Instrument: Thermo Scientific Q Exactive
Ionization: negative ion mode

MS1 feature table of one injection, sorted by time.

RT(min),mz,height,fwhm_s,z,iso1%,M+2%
15.57,412.991,1.3e5,6,-,-,-
15.57,181.086,1.3e5,9,-,-,-
15.57,331.000,1.0e5,5,-,-,-
15.57,884.955,9.0e4,5,-,-,-
15.57,524.995,5.2e4,6,-,-,-
15.57,426.961,5.0e4,6,-,-,-
15.58,658.975,3.8e5,5,-,-,-
15.58,305.195,2.5e5,7,-,-,-
15.58,442.992,1.7e5,8,-,-,-
15.58,360.989,1.7e5,10,-,-,-
15.58,344.811,1.5e5,6,-,-,-
15.58,118.041,1.5e5,65,-,-,-
15.58,404.003,1.5e5,7,-,-,-
15.58,180.931,1.4e5,15,-,-,-
15.58,299.006,1.4e5,36,-,-,-
15.58,186.038,1.4e5,5,-,-,-
15.58,639.955,1.2e5,5,-,-,-
15.58,554.990,1.1e5,3,-,-,-
15.58,343.001,1.0e5,11,-,-,-
15.58,104.035,9.2e4,2,-,-,-
15.59,201.020,2.5e5,5,-,-,-
15.59,265.074,1.4e5,6,-,-,-
15.59,262.875,1.2e5,5,-,-,-
15.59,647.971,1.1e5,6,-,-,-
15.59,524.966,9.9e4,6,-,-,-
15.59,463.968,7.7e4,5,-,-,-
15.60,598.954,4.1e5,6,-,-,-
15.60,180.037,3.5e5,6,-,-,-
15.60,236.065,2.3e5,6,-,-,-
15.60,265.016,2.0e5,12,-,-,-
15.60,576.972,1.5e5,7,-,-,-
15.60,267.090,1.5e5,3,-,-,-
15.60,98.975,1.2e5,6,-,-,-
15.60,375.178,1.2e5,7,-,-,-
15.60,278.986,1.0e5,9,-,-,-
15.60,146.024,1.0e5,44,-,-,-
15.60,494.969,9.3e4,7,-,-,-
15.60,318.068,7.0e4,5,-,-,-
15.60,283.023,6.4e4,2,-,-,-
15.61,115.040,3.2e5,12,-,-,-
15.61,197.048,2.4e5,6,-,-,-
15.61,516.951,2.3e5,7,-,-,-
15.61,434.948,2.3e5,10,-,-,-
15.61,227.005,1.6e5,4,-,-,-
15.61,137.027,1.5e5,3,-,-,-
15.61,720.950,1.3e5,3,-,-,-
15.61,117.001,1.2e5,3,-,-,-
15.61,638.946,1.1e5,6,-,-,-
15.61,158.989,1.1e5,36,-,-,-
15.61,215.015,1.1e5,3,-,-,-
15.61,340.990,7.9e4,8,-,-,-
15.61,239.039,7.6e4,10,-,-,-
15.61,245.097,6.3e4,4,-,-,-
15.62,89.024,4.2e5,9,-,-,-
15.62,166.983,3.4e5,7,-,-,-
15.62,140.999,3.1e5,7,-,-,-
15.62,185.076,1.9e5,6,-,-,-
15.62,118.051,1.7e5,70,-,-,-
15.62,101.006,1.0e5,5,-,-,-
15.62,381.009,9.7e4,4,-,-,-
15.62,168.066,8.2e4,5,-,-,-
15.62,155.065,8.0e4,4,-,-,-
15.62,74.023,7.9e4,5,-,-,-
15.62,508.963,7.4e4,6,-,-,-
15.62,117.019,6.2e4,5,-,-,-
15.62,217.012,5.7e4,3,-,-,-
15.62,428.013,4.1e4,4,-,-,-
15.63,100.010,1.9e5,21,-,-,-
15.63,258.986,1.3e5,14,-,-,-
15.63,156.998,1.2e5,6,-,-,-
15.63,123.048,8.7e4,13,-,-,-
15.63,483.965,6.5e4,5,-,-,-
15.63,93.045,5.2e4,5,-,-,-
15.63,119.059,4.9e4,5,-,-,-
15.63,505.472,4.6e4,3,-,-,-
15.63,197.993,4.6e4,5,-,-,-
15.64,114.936,4.0e5,3,-,-,-
15.64,369.980,7.1e4,6,-,-,-
15.64,143.075,6.4e4,5,-,-,-
15.64,411.982,6.4e4,5,-,-,-
15.64,622.915,6.1e4,3,-,-,-
15.64,130.060,5.6e4,6,-,-,-
15.64,258.047,5.5e4,6,-,-,-
15.64,166.993,4.9e4,7,-,-,-
15.64,225.124,4.1e4,3,-,-,-
15.65,196.994,3.9e5,6,-,-,-
15.65,141.036,3.6e5,6,-,-,-
15.65,260.998,2.6e5,25,-,-,-
15.65,99.037,1.2e5,8,-,-,-
15.65,235.181,1.0e5,5,-,-,-
15.65,150.001,6.5e4,4,-,-,-
15.65,557.953,6.0e4,5,-,-,-
15.65,140.978,5.3e4,7,-,-,-
15.65,212.090,5.1e4,9,-,-,-
15.65,344.958,4.7e4,11,-,-,-
15.65,245.997,4.6e4,4,-,-,-
15.66,247.984,2.1e5,11,1,27,-
15.66,141.966,1.8e5,2,-,-,-
15.66,283.028,7.3e4,35,-,-,-
15.66,556.943,6.2e4,5,-,-,-
15.66,704.918,6.1e4,5,-,-,-
15.66,389.291,5.3e4,3,-,-,-
15.66,200.023,5.2e4,9,-,-,-
15.66,262.878,4.9e4,5,-,-,-
15.66,142.966,4.6e4,6,-,-,-
15.66,143.070,4.3e4,3,-,-,-
15.67,224.165,3.6e5,9,1,17,-
15.67,147.946,1.1e5,43,-,-,-
15.67,140.987,6.6e4,6,-,-,-
15.67,149.944,6.5e4,5,-,-,-
15.67,136.052,5.6e4,7,-,-,-
15.67,320.047,5.0e4,3,-,-,-
15.68,83.025,4.4e5,6,-,-,-
15.68,154.947,2.5e5,7,-,-,-
15.68,352.945,2.0e5,17,-,-,-
15.68,232.979,9.1e4,9,-,-,-
15.68,101.010,6.4e4,16,-,-,-
15.68,248.071,5.0e4,5,-,-,-
15.68,232.924,4.3e4,5,-,-,-
15.68,144.045,4.2e4,3,-,-,-
15.68,287.977,4.1e4,8,-,-,-
15.68,347.990,4.0e4,5,-,-,-
15.69,172.957,4.4e5,10,-,-,-
15.69,116.934,3.5e5,6,-,-,-
15.69,101.981,3.4e5,3,-,-,-
15.69,235.953,2.1e5,7,-,-,-
15.69,278.000,1.7e5,5,-,-,-
15.69,313.930,1.4e5,2,-,-,-
15.69,148.970,1.1e5,7,-,-,-
15.69,355.977,9.7e4,2,-,-,-
15.69,162.940,7.1e4,3,-,-,-
15.69,147.962,6.8e4,5,-,-,-
15.69,173.957,5.5e4,3,-,-,-
15.69,119.976,4.9e4,4,-,-,-
15.69,234.150,4.8e4,4,-,-,-
15.69,189.013,4.4e4,3,-,-,-
15.69,113.024,5.0e4,27,-,-,-
15.69,213.186,4.8e4,3,-,-,-
15.69,135.945,4.2e4,9,-,-,-
15.70,98.975,1.0e5,7,-,-,-
15.70,141.047,7.6e4,5,-,-,-
15.70,126.859,6.4e4,16,-,-,-
15.70,72.009,6.0e4,8,-,-,-
15.70,130.060,4.8e4,5,-,-,-
15.70,77.015,4.4e4,5,-,-,-
15.71,132.923,9.5e4,8,-,-,-
15.71,352.006,4.6e4,29,-,-,-
15.71,256.236,4.0e4,13,-,-,-
15.72,147.022,8.8e4,6,-,-,-
15.72,293.999,5.3e4,9,-,-,-
15.73,176.983,4.3e5,25,-,-,-
15.73,160.935,1.3e5,5,-,-,-
15.73,99.038,9.5e4,13,-,-,-
15.73,140.837,4.9e4,3,-,-,-
15.73,474.940,4.3e4,16,-,-,-
15.73,180.932,4.1e4,5,-,-,-
15.74,236.952,3.2e5,5,-,-,-
15.74,115.040,3.1e5,7,-,-,-
15.74,105.038,2.5e5,24,-,-,-
15.74,117.928,2.3e5,9,-,-,-
15.74,99.926,1.5e5,10,-,-,-
15.74,76.970,1.3e5,24,-,-,-
15.74,115.920,1.2e5,8,-,-,-
15.74,114.934,9.6e4,9,-,-,-
15.74,159.939,9.5e4,6,-,-,-
15.74,135.971,8.1e4,8,-,-,-
15.74,137.024,5.9e4,34,-,-,-
15.74,118.927,5.6e4,9,-,-,-
15.74,195.906,5.5e4,5,-,-,-
15.75,162.960,1.2e5,42,-,-,-
15.75,188.939,6.9e4,39,-,-,-
15.75,162.893,4.8e4,5,-,-,-
15.75,140.009,4.2e4,7,-,-,-
15.76,126.860,5.0e4,5,-,-,-
15.77,125.899,2.3e5,59,-,-,-
15.77,100.985,1.5e5,38,-,-,-
15.77,134.973,4.1e4,27,-,-,-
15.78,255.233,1.8e5,140,-,-,-
15.78,270.942,1.7e5,44,-,-,-
15.78,155.065,6.3e4,15,-,-,-
15.79,141.000,1.2e5,8,-,-,-
15.80,196.073,5.2e4,71,-,-,-
15.80,126.951,4.6e4,11,-,-,-
15.81,182.988,5.4e4,2,-,-,-
15.81,256.995,4.2e4,9,-,-,-
15.82,186.103,9.2e4,40,-,-,-
15.82,98.975,7.6e4,9,-,-,-
15.82,392.938,4.5e4,28,-,-,-
15.83,125.900,2.8e5,62,-,-,-
15.84,130.060,4.9e4,8,-,-,-
15.84,458.909,4.8e4,24,-,-,-
15.85,127.897,1.1e5,56,-,-,-
15.85,310.935,9.5e4,43,-,-,-
15.85,144.975,9.2e4,32,-,-,-
15.86,143.991,3.6e5,2,-,-,-
15.86,188.905,7.0e4,32,-,-,-
15.86,376.906,5.4e4,36,-,-,-
15.87,283.264,8.6e4,38,-,-,-
15.88,77.015,5.0e4,10,-,-,-
15.89,145.970,7.2e4,75,-,-,-
15.89,145.050,4.7e4,19,-,-,-
15.93,143.991,3.3e5,5,-,-,-
15.93,77.015,6.1e4,98,-,-,-
15.93,147.022,5.0e4,5,-,-,-
15.96,141.966,4.6e4,14,-,-,-
15.96,98.975,4.2e4,19,-,-,-
15.98,116.934,4.1e5,127,-,-,-
15.98,155.065,5.3e4,10,-,-,-
15.98,130.060,4.9e4,13,-,-,-
16.01,140.997,5.2e4,3,-,-,-
16.01,334.896,4.7e4,38,-,-,-
16.01,174.934,4.0e4,45,-,-,-
16.02,228.931,7.9e4,45,-,-,-
16.04,143.991,3.0e5,62,-,-,-
16.05,211.882,5.8e4,27,-,-,-
16.05,113.024,4.3e4,3,-,-,-
16.05,294.903,6.7e4,33,-,-,-
16.05,140.998,5.8e4,7,-,-,-
16.05,135.895,5.3e4,31,-,-,-
16.07,147.023,5.8e4,7,-,-,-
16.10,131.035,6.8e4,68,-,-,-
16.10,145.050,4.0e4,22,-,-,-
16.14,141.029,7.9e4,7,-,-,-
16.14,146.909,5.3e4,27,-,-,-
16.14,400.868,4.9e4,27,-,-,-
16.15,141.036,5.4e4,18,-,-,-
16.17,136.892,1.5e5,32,-,-,-
16.18,96.960,7.4e4,67,-,-,-
16.18,217.836,6.4e4,43,-,-,-
16.18,147.022,5.7e4,16,-,-,-
16.21,134.895,4.6e5,34,-,-,-
16.24,147.023,5.5e4,4,-,-,-
16.25,215.837,1.4e5,73,-,-,-
16.25,272.883,5.9e4,24,-,-,-
16.27,270.003,3.9e5,111,-,-,-
16.27,98.972,1.6e5,22,-,-,-
16.30,241.012,4.9e4,66,-,-,-
16.30,141.029,4.1e4,6,-,-,-
16.31,141.004,4.0e4,8,-,-,-
16.32,155.065,6.4e4,10,-,-,-
16.33,271.998,1.4e5,110,-,-,-
16.36,116.972,5.2e4,35,-,-,-
16.40,155.065,6.6e4,4,-,-,-
16.41,239.040,1.6e5,25,-,-,-
16.46,140.963,3.2e5,6,-,-,-
16.47,141.070,2.8e5,5,-,-,-
16.48,155.065,5.9e4,5,-,-,-
16.53,365.051,9.5e4,91,-,-,-
16.56,140.964,2.2e5,3,-,-,-
16.63,155.065,6.9e4,27,-,-,-
16.68,146.908,5.4e4,15,-,-,-
16.70,147.023,5.3e4,8,-,-,-
16.75,140.963,2.2e5,5,-,-,-
16.77,156.998,9.2e4,67,-,-,-
16.80,147.022,5.2e4,8,-,-,-
16.83,141.070,1.9e5,6,-,-,-
16.86,141.071,1.5e5,3,-,-,-
16.87,156.998,1.0e5,7,-,-,-
16.92,147.023,6.0e4,5,-,-,-
16.94,140.964,8.9e4,6,-,-,-
16.95,156.998,1.1e5,3,-,-,-
16.95,282.958,5.2e4,47,-,-,-
16.96,147.022,4.4e4,4,-,-,-
16.98,146.908,5.9e4,18,-,-,-
17.00,155.065,6.4e4,12,-,-,-
17.07,141.070,1.5e5,5,-,-,-
17.07,147.022,5.9e4,3,-,-,-
17.09,76.970,1.4e5,71,-,-,-
17.09,211.882,5.0e4,43,-,-,-
17.10,140.963,1.5e5,21,-,-,-
17.11,146.909,5.7e4,7,-,-,-
17.15,172.109,5.8e4,12,-,-,-
17.25,154.940,4.1e4,8,-,-,-
17.27,146.909,5.6e4,7,-,-,-
17.32,172.109,5.4e4,21,-,-,-
17.33,313.931,1.9e5,36,-,-,-
17.34,155.065,6.0e4,8,-,-,-
17.36,147.022,5.5e4,16,-,-,-
17.41,76.970,1.6e5,94,-,-,-
17.41,154.941,4.0e4,17,-,-,-
17.42,140.964,1.0e5,4,-,-,-
17.46,277.089,4.5e4,25,-,-,-
17.49,239.040,1.4e5,30,-,-,-
17.49,178.059,4.8e4,35,-,-,-
17.50,155.063,4.2e4,26,-,-,-
17.51,145.154,1.5e5,4,-,-,-
17.51,155.065,8.5e4,9,-,-,-
17.53,145.042,1.5e5,4,-,-,-
17.53,132.086,1.5e5,38,1,9,-
17.53,258.082,1.1e5,33,-,-,-
17.53,195.086,8.4e4,34,-,-,-
17.54,196.994,2.2e5,72,-,-,-
17.54,174.101,1.3e5,34,-,-,-
17.54,173.178,8.2e4,2,-,-,-
17.54,131.035,7.0e4,6,-,-,-
17.56,255.107,3.0e5,34,-,-,-
17.56,217.058,1.2e5,39,-,-,-
17.56,77.015,6.1e4,4,-,-,-
17.56,93.046,4.9e4,29,-,-,-
17.57,156.078,2.2e5,34,-,-,-
17.57,156.998,1.3e5,75,-,-,-
17.58,155.065,1.0e5,6,-,-,-
17.58,104.035,5.3e4,19,-,-,-
17.58,248.072,4.9e4,62,-,-,-
17.59,227.101,3.9e5,33,-,-,-
17.59,145.153,2.0e5,3,1,8,-
17.59,230.076,1.7e5,31,1,8,-
17.59,320.047,1.4e5,74,-,-,-
17.59,347.216,5.5e4,24,-,-,-
17.60,185.090,5.8e4,29,-,-,-
17.61,173.176,1.0e5,6,-,-,-
17.61,319.063,7.8e4,29,-,-,-
17.61,369.198,6.1e4,24,-,-,-
17.61,147.022,4.5e4,6,-,-,-
17.65,140.964,1.1e5,10,-,-,-
17.65,173.031,1.0e5,9,-,-,-
17.65,131.035,7.3e4,3,-,-,-
17.65,146.909,4.4e4,22,-,-,-
17.66,77.015,5.4e4,9,-,-,-
17.67,341.192,8.8e4,22,-,-,-
17.67,313.186,4.1e4,28,-,-,-
17.68,155.065,9.2e4,9,-,-,-
17.68,398.123,4.6e4,39,-,-,-
17.69,141.070,1.0e5,4,-,-,-
17.70,104.035,4.4e4,4,-,-,-
17.71,175.108,4.0e4,31,-,-,-
17.73,145.154,2.2e5,16,-,-,-
17.74,241.086,1.1e5,29,-,-,-
17.74,141.071,8.6e4,5,-,-,-
17.74,236.100,6.1e4,38,-,-,-
17.75,173.032,7.7e4,4,-,-,-
17.76,145.043,1.8e5,3,1,8,-
17.76,173.177,9.6e4,9,-,-,-
17.77,141.070,9.8e4,8,-,-,-
17.77,147.022,4.3e4,9,-,-,-
17.79,146.908,4.0e4,7,-,-,-
17.80,145.042,2.0e5,8,-,-,-
17.80,140.963,1.0e5,11,-,-,-
17.80,271.081,6.0e4,65,-,-,-
17.82,293.063,6.2e4,69,-,-,-
17.85,145.153,1.7e5,6,-,-,-
17.92,145.042,1.5e5,3,-,-,-
17.93,154.940,4.4e4,12,-,-,-
17.96,145.043,1.3e5,9,-,-,-
17.97,140.964,8.3e4,12,-,-,-
17.98,141.071,8.3e4,9,-,-,-
18.00,145.042,1.3e5,12,-,-,-
18.00,140.963,9.3e4,6,-,-,-
18.04,141.069,4.1e4,3,-,-,-
18.06,265.057,8.4e4,66,-,-,-
18.09,97.000,4.5e4,10,-,-,-
18.12,173.032,3.9e4,15,-,-,-
18.13,96.939,4.7e4,12,-,-,-
18.16,141.070,5.0e4,3,-,-,-
18.16,154.940,4.1e4,10,-,-,-
18.19,141.070,7.8e4,4,-,-,-
18.26,140.964,5.3e4,5,-,-,-
18.26,145.043,5.1e4,5,-,-,-
18.26,96.939,4.0e4,6,-,-,-
18.31,279.997,4.4e4,71,-,-,-
18.33,355.978,7.0e4,58,-,-,-
18.33,145.042,6.8e4,8,-,-,-
18.39,279.000,5.3e4,98,-,-,-
18.42,97.000,6.6e4,5,-,-,-
18.42,141.071,6.4e4,5,-,-,-
18.42,145.154,5.4e4,7,-,-,-
18.44,145.042,5.8e4,6,-,-,-
18.49,141.070,6.6e4,10,-,-,-
18.59,214.131,5.7e4,11,-,-,-
18.61,141.071,5.9e4,11,-,-,-
18.67,140.964,5.4e4,9,-,-,-
18.67,145.154,4.0e4,12,-,-,-
18.68,76.970,1.3e5,16,-,-,-
18.71,96.939,8.4e4,11,-,-,-
18.75,96.939,8.2e4,3,-,-,-
18.77,97.000,8.9e4,8,-,-,-
18.77,96.960,4.1e4,12,-,-,-
18.89,97.000,9.1e4,10,-,-,-
18.90,96.960,4.4e4,9,-,-,-
